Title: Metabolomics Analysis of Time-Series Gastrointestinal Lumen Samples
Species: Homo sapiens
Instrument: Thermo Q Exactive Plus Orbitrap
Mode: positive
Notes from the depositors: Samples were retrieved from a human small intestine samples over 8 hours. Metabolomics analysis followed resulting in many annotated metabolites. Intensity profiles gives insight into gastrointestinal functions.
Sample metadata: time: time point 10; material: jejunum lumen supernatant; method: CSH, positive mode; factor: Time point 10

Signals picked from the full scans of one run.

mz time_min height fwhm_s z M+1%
142.0044 4.18 3.1e5 3 - -
756.5183 4.18 2.3e5 4 1 67
214.1164 4.18 1.7e5 7 - -
778.5416 4.18 1.4e5 4 - -
198.1967 4.18 1.4e5 8 - -
131.1629 4.19 6.4e5 8 - -
308.2965 4.20 1.8e5 4 - -
777.2365 4.20 1.5e5 4 1 65
650.5382 4.20 1.4e5 3 1 21
776.2356 4.21 1.6e5 3 - -
188.0549 4.22 2.7e5 71 - -
214.1096 4.22 2.6e5 11 - -
214.1448 4.22 4.8e5 3 - -
764.5231 4.22 4.7e5 4 1 43
214.0327 4.23 6.4e5 12 - -
786.5057 4.23 3.3e5 4 1 56
424.8984 4.24 1.6e5 8 - -
214.0713 4.25 2.6e5 10 - -
728.5255 4.25 1.6e5 4 1 50
214.1507 4.26 4.3e5 6 - -
712.5542 4.27 6.3e5 3 - -
601.4464 4.27 3.2e5 3 1 39
729.5807 4.27 2.3e5 3 1 68
734.5356 4.27 1.9e5 2 - -
472.9039 4.27 1.7e5 9 - -
756.5173 4.27 1.5e5 2 - -
352.8992 4.28 1.9e5 9 - -
214.0680 4.29 2.0e5 6 - -
214.0297 4.29 3.1e5 5 - -
196.1621 4.29 1.4e5 19 - -
142.0044 4.31 3.4e5 7 - -
870.6554 4.31 2.3e5 4 - -
340.3592 4.31 1.5e5 3 - -
779.5447 4.32 1.6e5 4 - -
213.2288 4.32 1.5e5 3 - -
214.9577 4.32 1.4e5 7 - -
678.5096 4.33 3.3e5 4 1 37
751.3235 4.33 1.6e5 3 - -
214.1475 4.34 6.9e5 22 - -
530.4799 4.34 4.6e5 3 1 29
366.3745 4.34 4.4e5 5 1 25
869.6515 4.34 4.0e5 5 - -
615.3482 4.34 3.1e5 4 1 29
778.5413 4.34 2.9e5 4 - -
747.5197 4.34 2.8e5 4 1 35
537.3332 4.34 2.4e5 4 - -
167.1550 4.34 1.4e5 16 - -
748.5574 4.35 8.7e5 3 1 43
457.3906 4.35 7.0e5 3 1 26
466.3007 4.35 5.3e5 3 1 30
624.4205 4.35 3.2e5 3 1 46
810.5759 4.35 3.1e5 3 1 50
638.4359 4.35 2.8e5 3 1 51
537.3129 4.35 2.7e5 3 - -
764.5460 4.35 2.6e5 3 1 56
770.5397 4.35 2.1e5 3 1 54
196.1808 4.35 1.6e5 8 - -
729.5099 4.35 1.6e5 3 - -
769.5024 4.35 1.5e5 3 1 38
214.1443 4.35 3.9e5 4 - -
582.3730 4.35 3.6e5 3 1 35
765.5846 4.35 2.9e5 3 1 46
711.4985 4.35 2.1e5 2 1 46
460.4168 4.36 4.3e5 3 1 28
341.3179 4.36 2.6e5 19 - -
501.4285 4.36 1.4e5 4 - -
214.0359 4.37 5.2e5 8 - -
236.1686 4.37 4.4e5 5 - -
534.4539 4.37 3.9e5 10 1 35
925.7523 4.37 3.7e5 2 1 70
140.0688 4.37 2.7e5 3 - -
766.5441 4.37 2.0e5 3 - -
494.4132 4.37 1.9e5 21 - -
472.4742 4.37 1.8e5 3 1 51
469.3672 4.38 6.9e5 3 1 29
492.4416 4.38 4.1e5 2 1 36
805.5605 4.38 2.4e5 5 1 44
336.2523 4.38 1.6e5 7 - -
200.1928 4.38 1.6e5 32 - -
139.1235 4.38 6.2e5 16 1 12
427.3800 4.38 3.4e5 4 1 32
444.4068 4.38 3.1e5 3 1 34
514.4852 4.38 1.7e5 3 - -
196.1802 4.38 1.7e5 11 - -
144.1752 4.38 1.4e5 15 - -
472.4381 4.39 6.0e5 3 1 31
705.5805 4.39 2.5e5 3 1 60
158.9647 4.39 2.2e5 13 - -
390.3381 4.40 5.5e5 3 1 25
435.3963 4.40 3.3e5 3 1 33
431.3537 4.41 7.6e5 3 1 29
704.5255 4.41 6.5e5 5 1 39
804.5571 4.41 4.3e5 5 - -
449.3618 4.41 2.8e5 3 - -
518.4590 4.41 2.7e5 3 1 44
214.0714 4.41 2.6e5 16 - -
442.3558 4.41 2.5e5 3 - -
532.4745 4.41 1.8e5 3 1 56
476.4119 4.41 1.8e5 3 - -
320.2575 4.42 2.5e5 32 - -
